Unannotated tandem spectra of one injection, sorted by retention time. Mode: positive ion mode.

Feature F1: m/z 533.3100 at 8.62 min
ABUNDANT, over 40% at m/z 515.4116.
LESS ABUNDANT, 10 to 40% at m/z 403.2816; 445.2682; 473.1250; 475.2004; 497.3524; 514.5470; 516.2471; 524.8052.
LOW ABUNDANCE, up to 10% at m/z 417.2302; 457.2872; 474.0024; 487.3668; 498.2468.

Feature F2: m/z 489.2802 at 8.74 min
ABUNDANT, over 40% at m/z 471.4059.
LESS ABUNDANT, 10 to 40% at m/z 429.3992; 453.5568; 472.2493; 480.8833.
LOW ABUNDANCE, up to 10% at m/z 359.2304; 389.2565; 401.2849; 415.2226; 431.2575; 443.2800; 445.3313; 454.4839; 470.3902.

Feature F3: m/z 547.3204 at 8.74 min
ABUNDANT, over 40% at m/z 146.9820; 487.2796; 488.2835.
LESS ABUNDANT, 10 to 40% at m/z 341.3056; 342.3089.
LOW ABUNDANCE, up to 10% at m/z 104.1068; 147.9855; 363.2868; 364.2858.

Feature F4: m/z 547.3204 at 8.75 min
ABUNDANT, over 40% at m/z 487.3033; 488.2819.
LESS ABUNDANT, 10 to 40% at m/z 529.4365.
LOW ABUNDANCE, up to 10% at m/z 146.9859; 417.1704; 433.3688; 459.3376; 489.2965; 528.5729; 530.2811.

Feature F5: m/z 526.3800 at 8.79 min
ABUNDANT, over 40% at m/z 184.0735.
LESS ABUNDANT, 10 to 40% at m/z 185.0770; 186.0778; 526.3804.
LOW ABUNDANCE, up to 10% at m/z 104.1070; 105.1101; 199.1327; 283.2620; 508.3649.

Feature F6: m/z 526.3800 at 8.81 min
ABUNDANT, over 40% at m/z 184.0640; 508.3745.
LESS ABUNDANT, 10 to 40% at m/z 185.0401; 186.0649; 507.4222.
LOW ABUNDANCE, up to 10% at m/z 124.9862; 506.3902; 509.3594.

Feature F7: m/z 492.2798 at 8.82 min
ABUNDANT, over 40% at m/z 474.4466; 475.2976.
LESS ABUNDANT, 10 to 40% at m/z 113.0916; 123.1050; 362.2039; 432.3126; 457.2370.
LOW ABUNDANCE, up to 10% at m/z 157.1303; 429.2744; 431.5137; 434.2803; 456.3525; 483.2785; 483.9393.

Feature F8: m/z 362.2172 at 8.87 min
ABUNDANT, over 40% at m/z 345.1469.
LESS ABUNDANT, 10 to 40% at m/z 97.0363; 99.1247; 115.0161; 157.0409; 326.8601.
LOW ABUNDANCE, up to 10% at m/z 101.0780; 111.1483; 113.1338; 123.1048; 181.0836; 230.9021; 232.1874; 295.1942.

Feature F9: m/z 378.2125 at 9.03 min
ABUNDANT, over 40% at m/z 99.0166; 115.0198; 157.1214; 360.3458; 361.1895.
LESS ABUNDANT, 10 to 40% at m/z 95.0754; 97.0948; 101.0842; 111.0676; 112.9781; 123.0912; 231.1603; 248.2043; 343.1696.

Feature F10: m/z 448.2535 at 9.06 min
ABUNDANT, over 40% at m/z 430.3676; 431.2346.
LESS ABUNDANT, 10 to 40% at m/z 97.0805; 99.0274; 113.0679; 141.1116; 157.0283; 169.1145; 289.2577; 290.2251; 318.2109; 371.0851; 413.2774; 429.3218.

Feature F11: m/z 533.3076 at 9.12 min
ABUNDANT, over 40% at m/z 515.4518.
LESS ABUNDANT, 10 to 40% at m/z 403.3568; 445.3538; 473.1955; 475.2494; 497.5237; 498.3498; 516.4071; 524.7709.
LOW ABUNDANCE, up to 10% at m/z 317.1013; 419.4040; 457.4304; 487.4633; 514.5258.

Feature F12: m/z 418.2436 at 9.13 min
ABUNDANT, over 40% at m/z 401.2890.
LESS ABUNDANT, 10 to 40% at m/z 359.2369; 361.2552; 363.2480; 383.3689; 402.3333.
LOW ABUNDANCE, up to 10% at m/z 99.0915; 127.1714; 275.1580; 331.2164; 345.2236; 373.3154; 375.3758; 384.3666.

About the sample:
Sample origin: Homo sapiens
Acquired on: LTQ Velos ETD
Sample: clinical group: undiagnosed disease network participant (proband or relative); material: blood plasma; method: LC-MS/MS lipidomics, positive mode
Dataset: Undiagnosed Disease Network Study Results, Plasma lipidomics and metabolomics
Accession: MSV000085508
